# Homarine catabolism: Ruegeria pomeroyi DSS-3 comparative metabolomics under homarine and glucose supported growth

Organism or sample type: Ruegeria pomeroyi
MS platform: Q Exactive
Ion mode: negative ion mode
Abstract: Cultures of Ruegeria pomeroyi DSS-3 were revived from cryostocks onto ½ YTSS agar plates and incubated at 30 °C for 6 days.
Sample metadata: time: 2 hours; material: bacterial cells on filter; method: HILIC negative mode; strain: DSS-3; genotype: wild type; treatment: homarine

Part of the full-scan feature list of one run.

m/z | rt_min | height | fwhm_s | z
92.0323 | 6.38 | 4.7e4 | 8 | -
156.9957 | 6.38 | 4.0e4 | 10 | -
76.9868 | 6.39 | 6.0e4 | 8 | -
146.0238 | 6.39 | 4.4e4 | 78 | -
107.0369 | 6.42 | 5.0e4 | 6 | -
114.9342 | 6.42 | 3.5e4 | 16 | -
336.8987 | 6.44 | 4.1e4 | 22 | -
132.0193 | 6.44 | 3.7e4 | 33 | -
114.9338 | 6.47 | 4.0e4 | 32 | -
114.0185 | 6.52 | 8.9e4 | 19 | -
283.6297 | 6.52 | 3.6e4 | 26 | -
187.0619 | 6.54 | 6.7e4 | 7 | -
146.0350 | 6.54 | 6.1e4 | 9 | -
139.0503 | 6.54 | 5.9e4 | 10 | -
107.0370 | 6.54 | 3.6e4 | 8 | -
226.8825 | 6.55 | 4.3e4 | 44 | -
168.0494 | 6.57 | 6.5e4 | 50 | -
61.0166 | 6.57 | 3.7e4 | 12 | -
61.0043 | 6.59 | 6.1e4 | 8 | -
78.9177 | 6.59 | 4.3e4 | 14 | -
61.0261 | 6.59 | 4.0e4 | 15 | -
80.9156 | 6.60 | 4.1e4 | 14 | -
214.0812 | 6.62 | 1.1e5 | 19 | -
87.0439 | 6.64 | 1.5e5 | 90 | -
157.0113 | 6.64 | 3.4e4 | 19 | -
258.9210 | 6.69 | 4.3e4 | 28 | -
85.0283 | 6.70 | 1.2e5 | 56 | -
61.0263 | 6.70 | 4.0e4 | 38 | -
87.0188 | 6.70 | 3.8e4 | 18 | -
85.0395 | 6.70 | 3.7e4 | 20 | -
133.0396 | 6.70 | 3.6e4 | 6 | -
135.9700 | 6.70 | 3.4e4 | 11 | -
61.0007 | 6.72 | 2.4e5 | 14 | -
115.0025 | 6.72 | 4.2e4 | 24 | -
88.9868 | 6.72 | 3.5e4 | 27 | -
117.0910 | 6.73 | 4.8e4 | 37 | -
170.0815 | 6.73 | 3.4e4 | 8 | -
225.0891 | 6.75 | 4.1e4 | 12 | -
146.9650 | 6.77 | 6.9e4 | 53 | -
61.0160 | 6.77 | 5.3e4 | 9 | -
195.9053 | 6.80 | 5.8e4 | 39 | -
272.8833 | 6.80 | 4.9e4 | 58 | -
61.0270 | 6.80 | 3.8e4 | 9 | -
144.9746 | 6.80 | 3.5e4 | 38 | -
116.0342 | 6.88 | 3.7e4 | 33 | -
105.9348 | 6.90 | 5.3e4 | 23 | -
162.0777 | 6.93 | 8.9e4 | 14 | -
159.0766 | 6.93 | 6.4e4 | 25 | -
66.0085 | 6.95 | 2.8e5 | 6 | -
108.0192 | 6.95 | 1.4e5 | 7 | -
96.0555 | 6.95 | 8.3e4 | 9 | -
67.0290 | 6.95 | 7.6e4 | 12 | -
94.0035 | 6.95 | 5.9e4 | 11 | -
112.0393 | 6.95 | 4.9e4 | 10 | -
61.0164 | 6.96 | 5.7e4 | 12 | -
134.0713 | 6.99 | 1.1e5 | 7 | -
161.0824 | 6.99 | 6.4e4 | 23 | -
138.0299 | 6.99 | 6.1e4 | 14 | -
76.9868 | 6.99 | 5.8e4 | 16 | -
123.0666 | 6.99 | 4.1e4 | 12 | -
114.9346 | 6.99 | 3.8e4 | 30 | -
61.0102 | 6.99 | 3.7e4 | 8 | -
61.0070 | 6.99 | 3.7e4 | 30 | -
110.0236 | 6.99 | 3.5e4 | 12 | -
204.9128 | 7.01 | 4.2e4 | 28 | -
166.9565 | 7.01 | 3.8e4 | 47 | -
174.0777 | 7.02 | 4.7e4 | 16 | -
188.9388 | 7.04 | 5.0e4 | 78 | -
107.0371 | 7.04 | 3.8e4 | 8 | -
131.0353 | 7.07 | 3.7e5 | 4 | -
68.0130 | 7.07 | 3.6e5 | 5 | -
124.0506 | 7.07 | 2.8e5 | 4 | -
95.0239 | 7.07 | 2.7e5 | 4 | -
110.0348 | 7.07 | 2.5e5 | 5 | -
150.0664 | 7.07 | 2.3e5 | 13 | -
175.0618 | 7.07 | 2.3e5 | 4 | -
147.0667 | 7.07 | 2.1e5 | 4 | -
108.0192 | 7.07 | 2.1e5 | 4 | -
135.0666 | 7.07 | 1.8e5 | 5 | -
177.0774 | 7.07 | 1.8e5 | 4 | -
125.0346 | 7.07 | 1.6e5 | 4 | -
111.0188 | 7.07 | 1.6e5 | 5 | -
161.0458 | 7.07 | 1.5e5 | 6 | -
189.0775 | 7.07 | 1.5e5 | 4 | -
137.0347 | 7.07 | 1.4e5 | 4 | -
149.0459 | 7.07 | 1.4e5 | 5 | -
190.0728 | 7.07 | 1.4e5 | 6 | -
121.0396 | 7.07 | 1.4e5 | 6 | -
160.0618 | 7.07 | 1.3e5 | 6 | -
97.0395 | 7.07 | 1.3e5 | 9 | -
173.0460 | 7.07 | 1.2e5 | 12 | -
202.0729 | 7.07 | 1.2e5 | 5 | -
90.0086 | 7.07 | 1.1e5 | 10 | -
152.0456 | 7.07 | 1.1e5 | 4 | -
119.0239 | 7.07 | 1.1e5 | 5 | -
150.0300 | 7.07 | 1.1e5 | 5 | -
164.0457 | 7.07 | 1.1e5 | 7 | -
123.0189 | 7.07 | 1.1e5 | 4 | -
96.0079 | 7.07 | 1.0e5 | 15 | -
133.0397 | 7.07 | 9.8e4 | 7 | -
72.9919 | 7.07 | 9.4e4 | 7 | -
191.0568 | 7.07 | 9.1e4 | 5 | -
146.0350 | 7.07 | 9.1e4 | 17 | -
140.0455 | 7.07 | 9.0e4 | 4 | -
148.0619 | 7.07 | 8.6e4 | 9 | -
135.0554 | 7.07 | 8.5e4 | 6 | -
204.0883 | 7.07 | 8.2e4 | 12 | -
120.0192 | 7.07 | 8.2e4 | 3 | -
94.0286 | 7.07 | 7.9e4 | 5 | -
139.0503 | 7.07 | 7.7e4 | 4 | -
110.0429 | 7.07 | 7.2e4 | 9 | -
200.0937 | 7.07 | 7.1e4 | 17 | -
184.0621 | 7.07 | 6.7e4 | 16 | -
165.0773 | 7.07 | 6.3e4 | 55 | -
133.0590 | 7.07 | 5.4e4 | 38 | -
158.0463 | 7.07 | 5.1e4 | 8 | -
100.0029 | 7.07 | 4.9e4 | 20 | -
132.0193 | 7.07 | 4.5e4 | 28 | -
85.9984 | 7.07 | 4.2e4 | 17 | -
203.0934 | 7.07 | 4.1e4 | 14 | -
119.0342 | 7.07 | 4.0e4 | 9 | -
250.0364 | 7.09 | 3.6e4 | 9 | -
226.8834 | 7.09 | 3.4e4 | 7 | -
127.0502 | 7.10 | 7.7e4 | 9 | -
162.9592 | 7.10 | 6.5e4 | 47 | -
80.9156 | 7.10 | 3.6e4 | 24 | -
204.9127 | 7.12 | 3.7e4 | 16 | -
135.9701 | 7.13 | 3.6e4 | 7 | -
174.0666 | 7.15 | 3.8e4 | 15 | -
122.9665 | 7.16 | 6.0e4 | 58 | -
61.0168 | 7.18 | 7.5e4 | 7 | -
130.0863 | 7.18 | 6.0e4 | 17 | -
104.0242 | 7.21 | 5.6e4 | 12 | -
125.8990 | 7.21 | 4.4e4 | 21 | -
66.0085 | 7.26 | 2.8e5 | 4 | -
65.9973 | 7.26 | 2.7e5 | 15 | -
69.0082 | 7.26 | 1.3e5 | 5 | -
93.0082 | 7.26 | 1.1e5 | 4 | -
76.9868 | 7.26 | 9.3e4 | 5 | -
84.0192 | 7.26 | 5.9e4 | 11 | -
114.9346 | 7.26 | 3.9e4 | 11 | -
158.0715 | 7.26 | 3.8e4 | 12 | -
98.0346 | 7.26 | 3.4e4 | 10 | -
124.9903 | 7.29 | 1.1e5 | 18 | -
100.9844 | 7.29 | 1.0e5 | 33 | -
258.0808 | 7.29 | 3.4e4 | 11 | -
95.9826 | 7.30 | 7.5e4 | 8 | -
136.0506 | 7.32 | 3.8e5 | 4 | -
134.0349 | 7.32 | 3.8e5 | 4 | -
120.0556 | 7.32 | 3.4e5 | 13 | -
66.0085 | 7.32 | 3.3e5 | 4 | -
122.0348 | 7.32 | 3.3e5 | 4 | -
163.0617 | 7.32 | 3.2e5 | 4 | -
131.0353 | 7.32 | 3.0e5 | 8 | -
118.0399 | 7.32 | 2.6e5 | 8 | -
150.0663 | 7.32 | 2.6e5 | 7 | -
175.0617 | 7.32 | 2.2e5 | 4 | -
147.0667 | 7.32 | 2.1e5 | 4 | -
123.0552 | 7.32 | 2.0e5 | 33 | -
159.0668 | 7.32 | 1.9e5 | 5 | -
162.0664 | 7.32 | 1.8e5 | 4 | -
124.0505 | 7.32 | 1.8e5 | 4 | -
135.0666 | 7.32 | 1.7e5 | 5 | -
108.0191 | 7.32 | 1.6e5 | 4 | -
161.0459 | 7.32 | 1.6e5 | 4 | -
149.0458 | 7.32 | 1.6e5 | 4 | -
138.0663 | 7.32 | 1.6e5 | 5 | -
177.0774 | 7.32 | 1.5e5 | 4 | -
172.0621 | 7.32 | 1.4e5 | 4 | -
160.0618 | 7.32 | 1.4e5 | 4 | -
189.0774 | 7.32 | 1.4e5 | 4 | -
121.0396 | 7.32 | 1.3e5 | 4 | -
146.0714 | 7.32 | 1.3e5 | 4 | -
108.0555 | 7.32 | 1.2e5 | 8 | -
202.0729 | 7.32 | 1.2e5 | 5 | -
133.0396 | 7.32 | 1.1e5 | 6 | -
164.0457 | 7.32 | 1.0e5 | 4 | -
190.0729 | 7.32 | 1.0e5 | 4 | -
119.0240 | 7.32 | 9.9e4 | 6 | -
146.0349 | 7.32 | 9.8e4 | 4 | -
152.0456 | 7.32 | 9.7e4 | 4 | -
127.0502 | 7.32 | 8.6e4 | 4 | -
191.0568 | 7.32 | 8.4e4 | 10 | -
160.0508 | 7.32 | 8.2e4 | 7 | -
174.0776 | 7.32 | 8.1e4 | 9 | -
138.0299 | 7.32 | 8.1e4 | 9 | -
216.0886 | 7.32 | 8.1e4 | 6 | -
139.0502 | 7.32 | 7.6e4 | 5 | -
178.0615 | 7.32 | 7.2e4 | 9 | -
191.0933 | 7.32 | 6.7e4 | 7 | -
140.0456 | 7.32 | 6.2e4 | 9 | -
123.0189 | 7.32 | 5.8e4 | 14 | -
128.9929 | 7.32 | 5.5e4 | 17 | -
135.0302 | 7.32 | 5.1e4 | 7 | -
185.0824 | 7.32 | 4.7e4 | 6 | -
94.0286 | 7.32 | 4.7e4 | 12 | -
151.0505 | 7.32 | 4.6e4 | 8 | -
110.0237 | 7.32 | 4.5e4 | 18 | -
164.0821 | 7.32 | 4.5e4 | 29 | -
84.0272 | 7.32 | 4.4e4 | 17 | -
87.0188 | 7.32 | 4.2e4 | 23 | -
200.0572 | 7.32 | 4.0e4 | 13 | -
80.9639 | 7.38 | 3.1e5 | 11 | -
159.0290 | 7.38 | 1.1e5 | 21 | -
115.0389 | 7.38 | 5.5e4 | 60 | -
146.9650 | 7.38 | 5.2e4 | 24 | -
228.9315 | 7.38 | 4.4e4 | 15 | -
300.9635 | 7.38 | 4.2e4 | 22 | -
302.0005 | 7.40 | 5.4e4 | 22 | -
117.0182 | 7.40 | 4.9e4 | 42 | -
325.1844 | 7.41 | 4.2e4 | 38 | -
150.0162 | 7.41 | 3.4e4 | 20 | -
171.0669 | 7.43 | 2.6e5 | 4 | -
131.0353 | 7.43 | 2.4e5 | 4 | -
107.0432 | 7.43 | 2.3e5 | 4 | -
105.0446 | 7.43 | 2.2e5 | 19 | -
157.0511 | 7.43 | 2.0e5 | 10 | -
186.0778 | 7.43 | 1.4e5 | 13 | -
144.0557 | 7.43 | 1.1e5 | 6 | -
90.0085 | 7.43 | 1.0e5 | 11 | -
172.0621 | 7.43 | 7.8e4 | 13 | -
115.0327 | 7.43 | 6.6e4 | 12 | -
183.0669 | 7.43 | 6.3e4 | 5 | -
61.0027 | 7.43 | 6.2e4 | 6 | -
116.0243 | 7.43 | 6.0e4 | 41 | -
239.1048 | 7.43 | 5.1e4 | 11 | -
256.0859 | 7.43 | 5.1e4 | 38 | -
184.0620 | 7.43 | 5.0e4 | 5 | -
89.0133 | 7.43 | 4.7e4 | 9 | -
228.0887 | 7.43 | 4.6e4 | 10 | -
136.0394 | 7.43 | 4.2e4 | 18 | -
129.0546 | 7.43 | 3.7e4 | 42 | -
95.9830 | 7.44 | 4.6e4 | 16 | -
238.1277 | 7.46 | 5.0e4 | 37 | -
84.9895 | 7.46 | 4.0e4 | 26 | -
61.0261 | 7.49 | 3.9e4 | 28 | -
162.0412 | 7.52 | 8.1e4 | 17 | -
176.0560 | 7.52 | 3.8e4 | 12 | -
61.0166 | 7.54 | 7.1e4 | 6 | -
151.0617 | 7.55 | 3.0e5 | 18 | -
131.0833 | 7.57 | 1.7e5 | 16 | -
146.0238 | 7.57 | 3.9e4 | 9 | -
108.9951 | 7.57 | 3.9e4 | 95 | -
325.0280 | 7.58 | 5.4e4 | 13 | -
95.9749 | 7.60 | 7.5e4 | 32 | -
233.9239 | 7.62 | 5.7e4 | 28 | -
178.9962 | 7.62 | 3.6e4 | 14 | -
87.0188 | 7.62 | 3.3e4 | 11 | -
104.0241 | 7.63 | 3.6e4 | 8 | -
96.9762 | 7.65 | 3.1e5 | 318 | -
234.9214 | 7.65 | 4.6e4 | 20 | -
174.9540 | 7.66 | 1.6e5 | 32 | -
165.0185 | 7.66 | 1.2e5 | 49 | -
214.0810 | 7.66 | 1.1e5 | 7 | -
206.0465 | 7.66 | 5.1e4 | 28 | -
123.9010 | 7.68 | 8.2e4 | 78 | -
195.9054 | 7.68 | 3.3e4 | 19 | -
170.9961 | 7.69 | 8.1e4 | 27 | -
202.0729 | 7.69 | 6.5e4 | 24 | -
174.0776 | 7.69 | 6.1e4 | 8 | -
134.9720 | 7.69 | 4.4e4 | 27 | -
133.0590 | 7.69 | 3.9e4 | 22 | -
121.0284 | 7.71 | 8.8e4 | 62 | -
61.0165 | 7.71 | 6.0e4 | 24 | -
88.9868 | 7.72 | 3.8e4 | 44 | -
226.8771 | 7.74 | 3.9e4 | 25 | -
66.0085 | 7.75 | 1.4e5 | 16 | -
108.0191 | 7.75 | 1.0e5 | 17 | -
155.9460 | 7.75 | 7.6e4 | 20 | -
116.0342 | 7.75 | 4.6e4 | 22 | -
84.0272 | 7.75 | 4.5e4 | 7 | -
165.0774 | 7.75 | 4.5e4 | 7 | -
72.9919 | 7.75 | 4.5e4 | 15 | -
135.0303 | 7.75 | 4.3e4 | 8 | -
110.0429 | 7.75 | 3.8e4 | 13 | -
187.0972 | 7.75 | 3.4e4 | 16 | -
184.0852 | 7.79 | 7.0e4 | 16 | -
67.0289 | 7.79 | 5.1e4 | 19 | -
122.0844 | 7.80 | 5.5e4 | 14 | -
208.9340 | 7.80 | 5.2e4 | 22 | -
234.9322 | 7.80 | 4.9e4 | 101 | -
146.0238 | 7.80 | 4.3e4 | 16 | -
166.9565 | 7.80 | 3.6e4 | 11 | -
235.9533 | 7.82 | 1.1e5 | 34 | -
156.9432 | 7.82 | 5.5e4 | 34 | -
144.9745 | 7.82 | 3.6e4 | 31 | -
173.9567 | 7.83 | 2.2e5 | 35 | -
292.8917 | 7.83 | 7.3e4 | 24 | -
272.0189 | 7.83 | 4.2e4 | 9 | -
228.9316 | 7.83 | 3.3e4 | 24 | -
96.9763 | 7.86 | 3.1e5 | 57 | -
232.9244 | 7.86 | 2.7e5 | 30 | -
310.9022 | 7.86 | 1.0e5 | 33 | -
96.9836 | 7.86 | 8.3e4 | 98 | -
313.9311 | 7.86 | 6.4e4 | 21 | -
131.0353 | 7.88 | 1.7e5 | 9 | -
198.0779 | 7.88 | 9.7e4 | 8 | -
164.0345 | 7.88 | 8.1e4 | 18 | -
119.0603 | 7.88 | 7.4e4 | 11 | -
156.0558 | 7.88 | 5.2e4 | 6 | -
76.0109 | 7.88 | 4.5e4 | 17 | -
216.0887 | 7.88 | 4.4e4 | 8 | -
174.0777 | 7.88 | 4.3e4 | 6 | -
61.0047 | 7.88 | 4.0e4 | 8 | -
185.0823 | 7.88 | 3.9e4 | 6 | -
194.9393 | 7.90 | 1.6e5 | 41 | -
174.9613 | 7.91 | 4.8e4 | 23 | -
94.0286 | 7.91 | 4.1e4 | 8 | -
66.0085 | 7.93 | 1.7e5 | 4 | -
74.9926 | 7.93 | 8.0e4 | 66 | -
96.9589 | 7.93 | 7.4e4 | 31 | -
267.0736 | 7.94 | 8.6e4 | 16 | -
281.2486 | 7.94 | 3.5e4 | 19 | -
206.1010 | 7.97 | 6.5e4 | 7 | -
163.8956 | 7.97 | 4.4e4 | 10 | -
117.0181 | 7.99 | 4.9e4 | 18 | -
61.0263 | 7.99 | 4.3e4 | 13 | -
115.0025 | 7.99 | 4.1e4 | 54 | -
408.8384 | 8.00 | 5.0e4 | 7 | -
334.8568 | 8.00 | 3.7e4 | 7 | -
372.1181 | 8.00 | 3.4e4 | 5 | -
330.8615 | 8.02 | 3.4e5 | 11 | 1
333.8589 | 8.02 | 9.0e4 | 5 | -
410.8365 | 8.02 | 6.9e4 | 6 | -
80.0106 | 8.02 | 6.6e4 | 53 | -
84.9895 | 8.02 | 3.6e4 | 14 | -
167.8508 | 8.05 | 1.1e5 | 21 | -
290.0069 | 8.05 | 8.6e4 | 10 | -
274.8660 | 8.05 | 4.5e4 | 7 | -
131.0353 | 8.07 | 2.4e5 | 13 | -
130.0400 | 8.07 | 2.3e5 | 10 | -
198.0780 | 8.07 | 7.6e4 | 12 | -
63.9994 | 8.07 | 6.6e4 | 107 | -
116.0243 | 8.07 | 6.2e4 | 4 | -
157.0511 | 8.09 | 2.1e5 | 10 | -
224.7624 | 8.09 | 2.1e5 | 43 | -
121.0509 | 8.09 | 2.0e5 | 10 | -
163.0617 | 8.09 | 1.9e5 | 9 | -
177.0774 | 8.09 | 9.3e4 | 12 | -
141.0005 | 8.09 | 8.8e4 | 35 | -
226.8742 | 8.09 | 6.7e4 | 10 | -
61.0269 | 8.09 | 5.6e4 | 10 | -
107.0432 | 8.10 | 1.7e5 | 5 | -
78.9657 | 8.10 | 7.5e4 | 62 | -
286.7314 | 8.12 | 5.9e4 | 11 | -
210.0781 | 8.12 | 4.9e4 | 5 | -
325.1846 | 8.12 | 4.6e4 | 10 | -
118.9103 | 8.12 | 3.6e4 | 8 | -
159.0667 | 8.13 | 1.6e5 | 19 | -
66.0085 | 8.13 | 1.4e5 | 8 | -
91.0208 | 8.13 | 1.1e5 | 88 | -
172.0621 | 8.13 | 8.3e4 | 9 | -
160.0507 | 8.13 | 6.9e4 | 6 | -
160.8422 | 8.15 | 2.0e5 | 17 | -
162.8402 | 8.15 | 9.0e4 | 24 | -
496.8533 | 8.15 | 4.5e4 | 7 | -
107.0432 | 8.17 | 2.3e5 | 4 | -
123.0553 | 8.17 | 2.0e5 | 10 | -
93.0334 | 8.17 | 1.8e5 | 49 | -
186.0778 | 8.17 | 1.7e5 | 7 | -
214.0814 | 8.17 | 1.5e5 | 12 | -
97.0395 | 8.17 | 1.4e5 | 11 | -
111.0552 | 8.17 | 1.1e5 | 13 | -
137.0346 | 8.17 | 1.1e5 | 25 | -
121.0396 | 8.17 | 1.0e5 | 24 | -
90.0085 | 8.17 | 7.7e4 | 8 | -
134.0714 | 8.17 | 7.5e4 | 11 | -
93.0082 | 8.17 | 7.1e4 | 11 | -
188.0924 | 8.17 | 5.4e4 | 9 | -
164.0458 | 8.17 | 5.3e4 | 12 | -
178.8434 | 8.18 | 3.4e5 | 22 | -
180.8263 | 8.18 | 3.4e5 | 39 | -
220.8937 | 8.18 | 2.3e5 | 27 | -
360.8715 | 8.18 | 1.8e5 | 26 | -
255.8815 | 8.18 | 1.5e5 | 45 | -
115.0753 | 8.18 | 1.4e5 | 101 | -
220.7664 | 8.18 | 1.2e5 | 42 | -
264.7365 | 8.18 | 1.1e5 | 16 | -
61.0166 | 8.18 | 7.6e4 | 7 | -
117.0910 | 8.18 | 5.4e4 | 61 | -
92.0493 | 8.20 | 8.5e4 | 37 | -
168.0493 | 8.20 | 7.5e4 | 10 | -
266.7346 | 8.20 | 7.0e4 | 8 | -
226.8773 | 8.20 | 5.4e4 | 8 | -
180.8414 | 8.22 | 3.4e5 | 22 | -
61.0007 | 8.22 | 2.9e5 | 44 | -
87.0439 | 8.22 | 1.2e5 | 81 | -
61.9981 | 8.22 | 1.1e5 | 95 | -
176.9040 | 8.22 | 1.1e5 | 29 | -
256.8789 | 8.22 | 1.1e5 | 40 | -
374.8683 | 8.22 | 6.8e4 | 19 | -
61.1154 | 8.23 | 1.8e5 | 32 | -
102.0549 | 8.23 | 1.3e5 | 139 | -
61.0358 | 8.23 | 1.3e5 | 14 | -
262.7386 | 8.23 | 8.3e4 | 14 | -
253.8836 | 8.25 | 1.4e5 | 43 | -
307.6773 | 8.25 | 1.3e5 | 13 | -
376.8665 | 8.25 | 9.9e4 | 18 | -
158.8442 | 8.25 | 8.2e4 | 22 | -
460.7815 | 8.25 | 7.1e4 | 17 | -
